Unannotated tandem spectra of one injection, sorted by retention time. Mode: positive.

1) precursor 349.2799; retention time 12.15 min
151.0942 51
155.0674 56
163.0998 49
218.1852 67
226.9563 56
280.9971 50
330.2493 58
347.1340 100
347.1688 42
347.2212 51
347.2583 45
349.2820 76

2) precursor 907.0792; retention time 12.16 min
158.9652 14
226.9510 100
265.9635 12
362.9240 51
430.9175 25
494.5652 24
510.5630 12
566.8872 18
634.8795 20
702.8609 21
770.8549 14
903.5728 37
904.5770 17
905.5566 12

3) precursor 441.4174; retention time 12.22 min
226.9563 21
234.1220 22
287.1070 19
338.2777 24
353.2386 21
364.1551 24
399.2202 19
406.2112 24
438.2400 100
438.4630 52
439.1598 24
439.2381 44
439.4762 40
439.7771 21

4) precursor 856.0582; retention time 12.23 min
127.0316 37
158.9660 83
218.9241 38
226.9480 100
243.9420 63
305.8689 46
323.1003 39
352.1923 41
362.9638 43
441.2983 53
494.5572 84
685.3179 38
824.0334 37
853.7137 37

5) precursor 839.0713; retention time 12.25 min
226.9510 100
227.9531 12
294.9327 11
362.9268 33
401.9323 9
430.9147 18
498.8965 9
566.8854 51
567.8919 8
634.8790 15
702.8671 14
703.8763 8
770.8464 11
771.4872 10

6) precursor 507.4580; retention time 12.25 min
254.2847 51
256.2585 82
258.2761 53
270.3134 41
282.3140 100
284.2928 55
300.9925 39
437.2345 55
438.2302 45
441.2924 65
492.5516 75
504.4118 41
505.3069 44
505.4133 71

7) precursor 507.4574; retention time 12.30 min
218.1203 25
254.2837 100
256.2603 50
282.3168 91
284.2909 33
286.3124 31
301.9698 24
437.2311 28
438.2366 50
441.2952 47
492.5500 76
493.5429 41
505.3257 27
505.5177 40

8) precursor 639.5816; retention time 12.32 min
181.1606 38
203.0680 40
265.9567 61
284.2676 35
311.3321 36
343.2251 35
368.1948 34
369.1595 40
430.9153 43
569.3188 100
597.4979 58
633.1136 43
637.3864 90
637.4891 36

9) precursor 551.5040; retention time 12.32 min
199.1011 50
254.2815 69
271.1525 57
282.3210 59
298.3507 70
470.2032 49
481.2641 100
492.5471 99
493.5482 69
508.5491 86
509.5327 64
519.3224 48
549.3419 79
549.5813 62

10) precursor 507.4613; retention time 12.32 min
254.2845 40
256.2661 48
256.3084 36
257.2653 56
258.2780 39
270.3170 42
282.3147 100
437.2335 89
438.2369 37
441.3007 31
459.2158 40
492.5470 61
493.5526 37
504.8293 35

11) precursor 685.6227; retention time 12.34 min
147.0665 7
158.9638 9
171.1427 8
189.0951 9
226.9509 19
227.9558 7
231.0787 10
400.9930 7
430.9048 14
503.2394 7
538.9106 8
619.5190 10
620.5304 9
683.4312 100

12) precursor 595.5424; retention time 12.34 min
170.0875 28
184.8942 25
225.0930 26
226.9500 100
362.9218 46
415.9665 30
419.2397 37
504.8163 27
511.1874 27
525.2881 33
526.2925 38
551.8419 28
593.1922 27
593.3689 30

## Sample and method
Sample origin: Cyanobacteria
Instrument: maXis
Preparation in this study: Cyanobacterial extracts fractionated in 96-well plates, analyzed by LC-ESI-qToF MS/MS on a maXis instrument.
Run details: method: LC-ESI-qToF MS/MS, maXis
Dataset: Cyanobacteria
